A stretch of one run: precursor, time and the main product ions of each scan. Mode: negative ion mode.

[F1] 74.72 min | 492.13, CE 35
207.174 : 1% / 343.106 : 1% / 389.234 : 2% / 400.658 : 1% / 420.982 : 2% / 427.203 : 3% / 445.438 : 6% / 447.292 : 2% / 454.294 : 44% / 455.283 : 17% / 456.197 : 100% / 457.253 : 3% / 473.389 : 2% / 474.035 : 6% / 477.836 : 3% / 482.563 : 4% / 483.345 : 2%

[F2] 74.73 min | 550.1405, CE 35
199.936 : 12% / 201.893 : 34% / 219.848 : 99% / 229.000 : 3% / 257.314 : 3% / 330.946 : 3% / 332.342 : 10% / 404.207 : 8% / 454.230 : 100% / 476.083 : 7% / 503.914 : 5% / 505.678 : 8% / 506.763 : 7% / 510.965 : 14% / 511.842 : 10% / 513.975 : 71% / 517.566 : 6% / 530.909 : 14% / 531.736 : 14% / 532.503 : 9% / 533.469 : 7% / 534.536 : 3%

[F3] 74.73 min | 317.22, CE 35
273.157 : 1% / 299.246 : 100% / 301.325 : 2%

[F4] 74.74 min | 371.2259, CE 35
173.050 : 2% / 199.084 : 2% / 213.088 : 1% / 255.250 : 2% / 259.271 : 2% / 280.945 : 2% / 291.293 : 1% / 303.300 : 2% / 310.664 : 2% / 325.147 : 9% / 326.307 : 1% / 327.389 : 9% / 335.357 : 6% / 336.278 : 1% / 337.167 : 2% / 339.326 : 2% / 353.350 : 100% / 355.415 : 2%

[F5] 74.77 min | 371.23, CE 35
168.953 : 2% / 187.181 : 1% / 206.978 : 1% / 239.067 : 1% / 242.824 : 1% / 264.905 : 1% / 269.336 : 4% / 277.277 : 1% / 287.045 : 2% / 299.333 : 2% / 301.299 : 3% / 309.323 : 2% / 311.190 : 2% / 324.032 : 1% / 325.323 : 2% / 327.254 : 4% / 335.344 : 5% / 336.024 : 1% / 353.306 : 100% / 355.300 : 3%

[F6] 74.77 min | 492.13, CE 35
226.995 : 1% / 292.955 : 1% / 303.177 : 3% / 308.914 : 1% / 388.192 : 2% / 400.425 : 1% / 413.261 : 2% / 417.972 : 2% / 431.742 : 5% / 433.469 : 4% / 445.529 : 5% / 446.222 : 3% / 447.128 : 2% / 448.452 : 2% / 454.166 : 60% / 455.412 : 27% / 456.317 : 100% / 464.130 : 2% / 472.960 : 1% / 475.211 : 4%

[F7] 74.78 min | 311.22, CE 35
168.921 : 3% / 170.078 : 5% / 180.836 : 3% / 183.052 : 86% / 184.089 : 9% / 197.056 : 8% / 198.071 : 3% / 199.009 : 3% / 204.898 : 3% / 211.098 : 4% / 212.114 : 3% / 213.251 : 5% / 223.178 : 4% / 227.261 : 3% / 240.991 : 9% / 247.185 : 5% / 249.130 : 6% / 267.169 : 18% / 275.281 : 5% / 283.277 : 3% / 291.194 : 4% / 293.256 : 100%

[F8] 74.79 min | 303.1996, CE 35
268.020 : 4% / 285.268 : 20% / 286.308 : 100% / 288.250 : 3%

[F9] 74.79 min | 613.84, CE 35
265.976 : 16% / 369.149 : 24% / 375.668 : 20% / 499.790 : 16% / 515.256 : 20% / 517.572 : 19% / 518.229 : 28% / 529.502 : 26% / 539.377 : 47% / 550.255 : 26% / 566.791 : 95% / 567.908 : 42% / 569.448 : 100% / 570.498 : 28% / 572.419 : 28% / 577.851 : 54% / 578.654 : 25% / 582.979 : 51% / 585.166 : 23% / 595.363 : 100% / 596.222 : 59% / 611.267 : 26%

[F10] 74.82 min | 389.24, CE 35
162.955 : 5% / 173.177 : 5% / 199.174 : 4% / 201.009 : 12% / 247.307 : 7% / 255.184 : 5% / 261.085 : 29% / 275.195 : 23% / 289.191 : 18% / 293.144 : 8% / 301.102 : 14% / 303.375 : 19% / 311.178 : 6% / 329.196 : 6% / 341.352 : 5% / 343.153 : 21% / 345.047 : 13% / 346.374 : 7% / 353.092 : 6% / 356.960 : 4% / 371.332 : 100% / 372.374 : 13%

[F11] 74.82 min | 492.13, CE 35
330.141 : 1% / 378.390 : 2% / 399.121 : 3% / 402.048 : 2% / 415.429 : 3% / 424.134 : 2% / 445.534 : 3% / 446.326 : 4% / 447.382 : 2% / 454.217 : 32% / 455.235 : 18% / 456.305 : 100% / 457.192 : 3% / 473.332 : 2% / 474.295 : 2%

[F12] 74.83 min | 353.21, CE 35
164.886 : 1% / 181.131 : 2% / 184.849 : 2% / 195.184 : 1% / 233.199 : 2% / 235.170 : 1% / 242.987 : 3% / 257.216 : 4% / 259.165 : 12% / 271.198 : 2% / 291.328 : 4% / 293.219 : 3% / 295.002 : 2% / 306.925 : 5% / 309.252 : 5% / 311.866 : 2% / 317.152 : 3% / 317.948 : 3% / 334.192 : 1% / 335.363 : 100% / 336.395 : 1% / 337.325 : 26%

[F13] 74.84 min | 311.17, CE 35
126.860 : 4% / 177.125 : 3% / 183.066 : 100% / 183.832 : 6% / 196.933 : 8% / 198.117 : 6% / 201.127 : 3% / 211.127 : 8% / 212.232 : 2% / 215.797 : 4% / 231.046 : 2% / 237.102 : 7% / 241.259 : 14% / 248.287 : 5% / 249.268 : 14% / 251.046 : 5% / 253.261 : 3% / 265.139 : 9% / 267.120 : 11% / 275.317 : 8% / 293.304 : 97% / 295.244 : 4%

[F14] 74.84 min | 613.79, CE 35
433.197 : 26% / 452.877 : 17% / 468.407 : 37% / 473.369 : 20% / 516.119 : 26% / 524.214 : 21% / 524.956 : 85% / 528.581 : 100% / 535.731 : 38% / 538.033 : 37% / 546.143 : 45% / 562.934 : 68% / 567.502 : 78% / 568.459 : 39% / 575.310 : 26% / 576.103 : 85% / 578.729 : 21% / 580.184 : 32% / 588.852 : 78% / 595.659 : 50% / 596.409 : 39% / 598.329 : 35%

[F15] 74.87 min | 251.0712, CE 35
127.057 : 4% / 148.915 : 7% / 161.109 : 10% / 178.853 : 19% / 180.165 : 3% / 181.177 : 11% / 187.890 : 4% / 191.139 : 10% / 193.057 : 19% / 193.943 : 7% / 195.019 : 23% / 204.842 : 4% / 207.143 : 66% / 208.066 : 73% / 209.132 : 19% / 214.937 : 33% / 222.208 : 39% / 223.050 : 100% / 233.170 : 31%

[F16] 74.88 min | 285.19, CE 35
92.978 : 2% / 155.045 : 1% / 169.145 : 2% / 185.842 : 2% / 223.241 : 8% / 225.145 : 3% / 227.090 : 4% / 231.150 : 1% / 232.074 : 2% / 235.024 : 1% / 239.241 : 3% / 241.234 : 100% / 249.229 : 9% / 249.911 : 2% / 256.954 : 4% / 267.145 : 96% / 269.291 : 39% / 270.046 : 1%

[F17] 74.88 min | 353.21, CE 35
201.226 : 2% / 225.204 : 2% / 226.960 : 2% / 241.001 : 3% / 257.213 : 3% / 259.218 : 10% / 262.725 : 1% / 275.180 : 2% / 279.289 : 4% / 290.929 : 3% / 295.336 : 2% / 297.147 : 3% / 307.168 : 8% / 309.201 : 12% / 310.018 : 3% / 311.191 : 8% / 315.799 : 2% / 317.241 : 8% / 318.148 : 2% / 335.283 : 100% / 336.269 : 2% / 337.207 : 24%

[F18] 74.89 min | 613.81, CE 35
257.178 : 35% / 282.932 : 38% / 297.761 : 31% / 331.407 : 73% / 341.129 : 34% / 360.127 : 100% / 368.104 : 38% / 445.016 : 36% / 467.298 : 37% / 499.559 : 32% / 516.948 : 33% / 523.176 : 32% / 526.272 : 58% / 539.539 : 75% / 540.178 : 73% / 567.149 : 94% / 568.092 : 57% / 574.790 : 30% / 578.257 : 37% / 588.024 : 35% / 595.289 : 99% / 596.437 : 41%

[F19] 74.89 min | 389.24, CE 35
143.155 : 3% / 159.039 : 5% / 172.980 : 4% / 233.081 : 6% / 246.257 : 3% / 259.155 : 7% / 261.317 : 15% / 275.337 : 21% / 281.116 : 3% / 289.312 : 16% / 301.246 : 9% / 303.217 : 3% / 325.405 : 4% / 327.332 : 6% / 331.048 : 3% / 333.131 : 4% / 343.091 : 10% / 344.777 : 4% / 345.743 : 7% / 349.070 : 8% / 371.252 : 100% / 373.370 : 9%

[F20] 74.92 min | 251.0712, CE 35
116.914 : 8% / 133.078 : 4% / 148.954 : 12% / 150.103 : 5% / 160.955 : 8% / 167.162 : 5% / 177.991 : 8% / 181.152 : 6% / 193.150 : 11% / 195.181 : 6% / 206.173 : 22% / 207.078 : 100% / 208.074 : 59% / 209.196 : 37% / 210.211 : 4% / 214.898 : 19% / 221.162 : 6% / 222.178 : 44% / 223.101 : 98% / 232.103 : 5% / 233.017 : 13% / 234.224 : 4%

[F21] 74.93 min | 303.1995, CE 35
285.207 : 100% / 287.285 : 3%

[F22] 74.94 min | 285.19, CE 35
93.016 : 3% / 169.144 : 5% / 212.923 : 1% / 216.976 : 2% / 225.157 : 5% / 239.258 : 4% / 241.200 : 100% / 242.974 : 1% / 249.173 : 7% / 254.986 : 1% / 256.251 : 1% / 267.194 : 62% / 268.045 : 6% / 269.296 : 33% / 270.174 : 4%

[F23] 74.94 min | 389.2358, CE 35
145.095 : 9% / 157.011 : 14% / 176.927 : 8% / 219.195 : 8% / 233.132 : 25% / 247.267 : 18% / 266.139 : 8% / 275.118 : 64% / 289.142 : 52% / 295.357 : 14% / 301.262 : 25% / 303.316 : 31% / 315.281 : 21% / 325.322 : 20% / 327.280 : 32% / 327.995 : 11% / 343.019 : 27% / 347.221 : 8% / 353.158 : 23% / 371.307 : 100% / 372.026 : 12% / 373.122 : 17%

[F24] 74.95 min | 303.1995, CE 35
268.024 : 4% / 285.288 : 24% / 286.214 : 100% / 288.284 : 2%

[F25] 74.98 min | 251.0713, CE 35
117.034 : 8% / 145.816 : 8% / 148.944 : 24% / 160.997 : 7% / 169.194 : 10% / 178.187 : 6% / 180.229 : 5% / 183.186 : 14% / 191.802 : 7% / 206.192 : 14% / 207.087 : 100% / 208.180 : 31% / 209.135 : 37% / 214.971 : 47% / 215.915 : 8% / 222.172 : 34% / 223.100 : 77% / 224.058 : 11% / 232.789 : 39%

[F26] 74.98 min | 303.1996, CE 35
285.219 : 100% / 287.306 : 2%

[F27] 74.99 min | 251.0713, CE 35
97.113 : 15% / 148.153 : 7% / 162.962 : 13% / 168.886 : 30% / 176.945 : 5% / 181.083 : 14% / 183.003 : 6% / 194.000 : 13% / 195.083 : 35% / 208.164 : 38% / 209.188 : 100% / 210.100 : 17% / 214.817 : 10% / 216.105 : 19% / 216.954 : 33% / 222.181 : 35% / 223.238 : 56% / 224.186 : 52% / 226.136 : 6% / 233.110 : 45% / 236.130 : 8% / 236.793 : 24%

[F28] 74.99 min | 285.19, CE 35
93.009 : 3% / 110.997 : 1% / 125.169 : 4% / 166.880 : 1% / 172.965 : 1% / 201.219 : 2% / 207.211 : 2% / 212.846 : 4% / 219.235 : 2% / 223.187 : 3% / 225.232 : 3% / 227.225 : 2% / 231.012 : 2% / 241.178 : 100% / 249.183 : 8% / 257.166 : 6% / 267.125 : 98% / 268.097 : 13% / 269.144 : 47%

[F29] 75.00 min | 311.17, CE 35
141.143 : 3% / 170.082 : 4% / 182.949 : 100% / 184.096 : 17% / 184.905 : 4% / 197.119 : 6% / 211.971 : 4% / 225.042 : 7% / 239.071 : 5% / 240.266 : 4% / 241.213 : 8% / 247.206 : 5% / 249.189 : 12% / 253.298 : 3% / 257.188 : 5% / 261.114 : 4% / 264.956 : 3% / 267.047 : 16% / 268.995 : 3% / 275.020 : 12% / 293.285 : 78% / 294.886 : 3%

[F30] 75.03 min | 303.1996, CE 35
285.243 : 100% / 287.243 : 5%

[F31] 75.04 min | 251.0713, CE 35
121.124 : 4% / 135.901 : 3% / 208.007 : 30% / 209.155 : 43% / 212.171 : 7% / 216.910 : 22% / 222.025 : 49% / 223.054 : 100% / 224.149 : 32% / 225.002 : 11% / 233.071 : 50% / 234.015 : 21%

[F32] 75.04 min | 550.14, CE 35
177.995 : 5% / 201.941 : 14% / 219.911 : 50% / 238.950 : 9% / 301.872 : 11% / 389.457 : 5% / 408.162 : 9% / 418.283 : 4% / 441.489 : 9% / 446.013 : 13% / 449.248 : 4% / 454.341 : 100% / 460.241 : 6% / 486.526 : 7% / 496.993 : 6% / 504.352 : 14% / 505.215 : 9% / 513.993 : 80% / 529.104 : 7% / 532.151 : 14% / 533.786 : 4% / 535.423 : 15%

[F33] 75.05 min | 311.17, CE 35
153.118 : 2% / 169.939 : 2% / 175.124 : 6% / 183.050 : 100% / 183.942 : 15% / 184.843 : 3% / 197.069 : 10% / 198.239 : 6% / 211.092 : 5% / 212.016 : 2% / 225.210 : 6% / 239.144 : 4% / 241.077 : 2% / 245.263 : 2% / 247.257 : 5% / 251.163 : 3% / 265.302 : 4% / 267.273 : 14% / 269.336 : 3% / 275.073 : 9% / 282.999 : 3% / 293.276 : 97%

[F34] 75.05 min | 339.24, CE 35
170.093 : 2% / 183.045 : 23% / 183.994 : 4% / 185.063 : 2% / 197.081 : 7% / 207.237 : 2% / 239.127 : 2% / 251.115 : 1% / 268.188 : 6% / 275.331 : 4% / 276.861 : 2% / 282.809 : 2% / 285.121 : 2% / 291.315 : 2% / 293.263 : 4% / 295.111 : 18% / 305.270 : 2% / 309.990 : 2% / 321.257 : 100% / 322.122 : 3% / 323.197 : 17% / 339.236 : 3%

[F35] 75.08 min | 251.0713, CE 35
113.014 : 16% / 137.110 : 21% / 149.063 : 9% / 166.846 : 9% / 169.021 : 32% / 169.882 : 25% / 179.990 : 16% / 182.122 : 26% / 183.160 : 10% / 205.878 : 33% / 207.077 : 71% / 209.262 : 100% / 209.983 : 15% / 214.949 : 69% / 216.215 : 38% / 216.975 : 18% / 221.913 : 55% / 223.057 : 74% / 224.048 : 61% / 233.230 : 82% / 234.100 : 27% / 235.198 : 32%

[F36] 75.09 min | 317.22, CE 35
270.933 : 1% / 299.254 : 100% / 301.261 : 4%

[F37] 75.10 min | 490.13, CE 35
273.020 : 1% / 394.324 : 1% / 397.357 : 1% / 399.179 : 2% / 400.471 : 6% / 406.196 : 1% / 417.193 : 2% / 419.172 : 1% / 426.945 : 1% / 444.265 : 3% / 445.023 : 2% / 446.022 : 2% / 447.035 : 4% / 451.990 : 6% / 452.888 : 2% / 454.217 : 100% / 455.091 : 5% / 471.226 : 1% / 472.179 : 3% / 473.046 : 3%

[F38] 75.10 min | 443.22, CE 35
146.816 : 11% / 152.812 : 15% / 222.117 : 7% / 333.157 : 10% / 335.246 : 9% / 337.200 : 7% / 341.286 : 7% / 343.220 : 6% / 353.296 : 20% / 357.434 : 10% / 363.175 : 38% / 364.143 : 12% / 397.084 : 17% / 399.030 : 12% / 401.068 : 25% / 405.232 : 19% / 406.262 : 18% / 407.328 : 100% / 408.322 : 49% / 409.653 : 7% / 425.209 : 39% / 428.412 : 8%

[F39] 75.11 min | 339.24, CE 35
168.897 : 2% / 169.958 : 1% / 172.171 : 1% / 183.015 : 31% / 183.996 : 6% / 196.922 : 4% / 202.962 : 1% / 237.150 : 2% / 251.857 : 1% / 262.996 : 2% / 265.168 : 1% / 266.922 : 3% / 275.311 : 1% / 284.867 : 1% / 291.090 : 2% / 293.225 : 2% / 295.230 : 8% / 296.060 : 3% / 301.155 : 1% / 321.212 : 100% / 322.359 : 1% / 323.313 : 15%

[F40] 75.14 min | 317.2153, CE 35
299.233 : 100% / 299.938 : 1% / 301.364 : 3%

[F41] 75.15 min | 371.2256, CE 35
130.051 : 1% / 213.245 : 2% / 255.179 : 1% / 257.017 : 2% / 269.165 : 6% / 283.260 : 1% / 288.946 : 1% / 291.144 : 2% / 295.283 : 2% / 309.101 : 6% / 311.259 : 3% / 325.344 : 5% / 327.145 : 5% / 328.053 : 3% / 335.294 : 4% / 341.257 : 2% / 343.228 : 1% / 351.273 : 2% / 353.242 : 100% / 354.128 : 2% / 355.281 : 4%

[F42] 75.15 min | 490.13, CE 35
204.800 : 1% / 207.046 : 2% / 279.062 : 1% / 358.903 : 3% / 394.327 : 2% / 395.229 : 1% / 400.324 : 1% / 402.305 : 2% / 406.277 : 2% / 443.906 : 3% / 446.250 : 4% / 447.108 : 3% / 451.201 : 2% / 451.995 : 2% / 452.808 : 2% / 454.284 : 100% / 455.402 : 3% / 460.445 : 2% / 462.207 : 3% / 470.749 : 3% / 472.080 : 4% / 472.971 : 1%

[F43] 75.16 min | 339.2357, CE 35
170.053 : 4% / 182.957 : 30% / 183.843 : 12% / 184.840 : 1% / 197.020 : 7% / 199.075 : 2% / 211.070 : 2% / 237.173 : 2% / 253.170 : 2% / 254.099 : 2% / 266.063 : 2% / 275.090 : 1% / 277.043 : 3% / 278.956 : 3% / 293.165 : 4% / 295.285 : 6% / 295.937 : 4% / 304.054 : 1% / 310.883 : 2% / 321.264 : 100% / 322.216 : 2% / 323.332 : 12%

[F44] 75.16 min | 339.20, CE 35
119.056 : 2% / 128.976 : 2% / 170.040 : 2% / 182.996 : 28% / 184.041 : 1% / 221.026 : 1% / 225.216 : 3% / 232.156 : 2% / 243.912 : 1% / 266.962 : 2% / 271.288 : 2% / 277.037 : 2% / 293.211 : 3% / 295.291 : 9% / 303.131 : 1% / 321.240 : 100% / 322.173 : 4% / 323.287 : 23%

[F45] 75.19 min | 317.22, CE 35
273.249 : 1% / 299.340 : 100% / 301.293 : 2%

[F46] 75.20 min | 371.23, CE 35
195.189 : 1% / 231.231 : 2% / 242.109 : 1% / 243.272 : 2% / 285.332 : 2% / 297.281 : 1% / 301.212 : 3% / 303.068 : 2% / 311.383 : 1% / 313.234 : 2% / 325.192 : 3% / 327.319 : 3% / 337.103 : 2% / 351.183 : 1% / 353.320 : 100% / 354.739 : 4% / 355.375 : 2%

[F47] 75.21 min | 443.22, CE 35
183.003 : 7% / 212.772 : 8% / 277.198 : 17% / 289.091 : 9% / 331.094 : 8% / 335.395 : 13% / 343.315 : 12% / 355.077 : 15% / 356.244 : 10% / 363.398 : 100% / 364.367 : 8% / 381.459 : 7% / 396.234 : 11% / 397.342 : 37% / 399.209 : 38% / 405.357 : 24% / 406.206 : 24% / 407.130 : 28% / 408.370 : 17% / 425.240 : 66% / 426.197 : 18% / 428.370 : 13%

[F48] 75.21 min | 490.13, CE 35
199.044 : 1% / 204.033 : 2% / 318.191 : 4% / 325.253 : 2% / 354.122 : 1% / 393.822 : 1% / 404.423 : 2% / 414.948 : 3% / 417.176 : 4% / 418.493 : 3% / 426.235 : 1% / 429.302 : 1% / 442.896 : 2% / 444.193 : 2% / 445.519 : 2% / 452.447 : 2% / 454.221 : 100% / 455.115 : 6% / 469.552 : 3% / 472.200 : 5% / 480.708 : 2%

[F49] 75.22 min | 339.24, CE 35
125.834 : 1% / 170.221 : 2% / 183.029 : 23% / 183.955 : 3% / 196.817 : 2% / 211.031 : 1% / 249.167 : 2% / 267.050 : 2% / 275.182 : 1% / 281.969 : 1% / 290.974 : 2% / 293.213 : 3% / 295.173 : 9% / 295.836 : 2% / 300.961 : 1% / 303.068 : 2% / 312.271 : 2% / 321.234 : 100% / 322.069 : 7% / 323.307 : 18%

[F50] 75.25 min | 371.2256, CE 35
185.140 : 2% / 201.132 : 1% / 214.817 : 2% / 243.292 : 1% / 254.996 : 2% / 257.190 : 1% / 286.902 : 2% / 310.861 : 1% / 313.302 : 1% / 325.252 : 8% / 327.109 : 6% / 335.071 : 6% / 351.997 : 1% / 353.240 : 100% / 355.258 : 4%

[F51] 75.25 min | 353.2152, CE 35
186.874 : 1% / 195.063 : 2% / 198.862 : 2% / 207.173 : 2% / 241.038 : 4% / 243.143 : 2% / 253.249 : 2% / 255.197 : 2% / 259.294 : 7% / 269.302 : 4% / 271.203 : 3% / 276.990 : 2% / 285.337 : 7% / 291.328 : 2% / 293.045 : 5% / 307.165 : 9% / 309.322 : 7% / 314.984 : 2% / 316.148 : 1% / 317.280 : 4% / 335.237 : 100% / 337.308 : 12%

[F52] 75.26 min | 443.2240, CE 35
128.888 : 7% / 159.172 : 5% / 178.980 : 5% / 313.196 : 6% / 345.695 : 6% / 348.074 : 14% / 353.149 : 21% / 358.954 : 12% / 363.223 : 100% / 367.107 : 15% / 369.014 : 10% / 371.397 : 16% / 372.165 : 6% / 381.165 : 11% / 383.709 : 6% / 397.382 : 25% / 401.178 : 7% / 405.955 : 28% / 407.148 : 27% / 408.299 : 17% / 425.227 : 50% / 426.227 : 8%

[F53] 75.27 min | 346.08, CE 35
128.139 : 1% / 134.994 : 7% / 221.177 : 2% / 223.223 : 1% / 258.152 : 2% / 266.235 : 100% / 267.289 : 8% / 283.241 : 2% / 285.268 : 2% / 302.071 : 2% / 310.257 : 2% / 318.307 : 1% / 327.274 : 12%

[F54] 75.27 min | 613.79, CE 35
218.202 : 18% / 322.711 : 11% / 324.283 : 16% / 332.028 : 10% / 339.415 : 11% / 497.946 : 11% / 518.001 : 11% / 523.264 : 10% / 524.456 : 14% / 528.219 : 14% / 533.328 : 12% / 543.978 : 22% / 553.304 : 33% / 567.037 : 89% / 567.960 : 100% / 570.517 : 15% / 575.715 : 13% / 577.002 : 10% / 578.263 : 13% / 595.019 : 31% / 595.691 : 83% / 609.316 : 18%

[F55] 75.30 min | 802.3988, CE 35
229.089 : 8% / 374.226 : 9% / 446.359 : 8% / 464.347 : 8% / 472.557 : 28% / 478.370 : 100% / 520.586 : 4% / 562.337 : 18% / 604.389 : 17% / 622.335 : 81% / 624.242 : 16% / 658.180 : 9% / 686.571 : 6% / 694.616 : 11% / 726.067 : 9% / 770.175 : 10%

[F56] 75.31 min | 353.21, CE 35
144.872 : 2% / 158.984 : 2% / 182.930 : 2% / 197.145 : 2% / 229.029 : 3% / 243.177 : 5% / 257.218 : 5% / 263.069 : 1% / 265.086 : 2% / 271.253 : 4% / 281.254 : 1% / 306.834 : 3% / 309.117 : 12% / 311.225 : 2% / 315.345 : 1% / 317.148 : 4% / 318.185 : 2% / 335.297 : 100% / 336.200 : 4% / 337.248 : 18%

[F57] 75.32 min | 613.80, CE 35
343.992 : 24% / 347.948 : 25% / 353.219 : 24% / 355.199 : 40% / 447.242 : 31% / 485.767 : 17% / 497.306 : 27% / 529.635 : 19% / 532.345 : 16% / 541.423 : 24% / 543.950 : 41% / 546.290 : 39% / 559.027 : 16% / 561.881 : 31% / 564.339 : 18% / 567.097 : 54% / 575.934 : 32% / 576.575 : 20% / 577.503 : 70% / 583.247 : 100% / 595.613 : 54% / 596.728 : 29%

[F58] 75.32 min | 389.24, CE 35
159.091 : 7% / 180.953 : 8% / 191.043 : 7% / 205.127 : 14% / 233.198 : 29% / 247.096 : 47% / 261.167 : 29% / 273.279 : 9% / 275.212 : 31% / 289.154 : 43% / 301.290 : 30% / 303.123 : 19% / 311.214 : 7% / 321.148 : 12% / 327.222 : 6% / 343.063 : 10% / 344.723 : 17% / 353.221 : 16% / 361.280 : 10% / 370.232 : 6% / 371.317 : 100% / 375.147 : 8%

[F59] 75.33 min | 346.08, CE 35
134.923 : 4% / 191.808 : 1% / 266.154 : 100% / 267.133 : 7% / 274.239 : 1% / 283.225 : 2% / 287.185 : 2% / 302.346 : 3% / 308.290 : 1% / 309.257 : 2% / 309.994 : 2% / 316.196 : 2% / 327.367 : 15% / 328.128 : 7% / 329.050 : 2%

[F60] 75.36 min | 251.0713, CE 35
124.962 : 5% / 132.901 : 7% / 135.033 : 8% / 140.100 : 7% / 149.159 : 9% / 167.182 : 10% / 181.062 : 14% / 193.107 : 18% / 205.968 : 8% / 207.130 : 95% / 208.109 : 65% / 209.187 : 42% / 214.999 : 35% / 222.142 : 50% / 223.173 : 100% / 224.172 : 17% / 233.069 : 64% / 234.984 : 13%

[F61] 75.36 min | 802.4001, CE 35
280.050 : 8% / 322.024 : 3% / 358.284 : 5% / 371.219 : 10% / 441.970 : 5% / 470.112 : 2% / 471.437 : 2% / 478.396 : 100% / 520.181 : 41% / 562.479 : 9% / 604.486 : 57% / 622.519 : 87% / 640.516 : 15% / 717.582 : 14% / 721.530 : 8% / 740.917 : 17% / 746.160 : 3% / 755.951 : 5% / 757.744 : 10% / 783.678 : 5% / 784.476 : 23% / 788.525 : 9%

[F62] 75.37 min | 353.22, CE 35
169.972 : 1% / 212.952 : 1% / 226.161 : 2% / 253.113 : 1% / 257.285 : 4% / 259.274 : 11% / 273.076 : 3% / 279.136 : 2% / 281.296 : 3% / 283.276 : 2% / 293.185 : 3% / 307.229 : 6% / 310.266 : 2% / 311.208 : 7% / 317.250 : 7% / 319.239 : 1% / 321.120 : 1% / 325.285 : 3% / 335.258 : 100% / 336.197 : 5% / 337.276 : 25% / 347.312 : 2%

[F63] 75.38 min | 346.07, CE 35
134.925 : 3% / 230.243 : 1% / 257.016 : 1% / 266.208 : 100% / 267.218 : 6% / 268.201 : 2% / 269.154 : 2% / 273.034 : 1% / 274.165 : 2% / 288.206 : 2% / 301.829 : 3% / 311.207 : 3% / 327.238 : 14% / 328.235 : 11%

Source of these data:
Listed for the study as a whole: food metagenome, blank sample
Instrument: LTQ-FT (Thermo Fisher Scientific)
This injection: organism: food metagenome; food: Yogurt
Project: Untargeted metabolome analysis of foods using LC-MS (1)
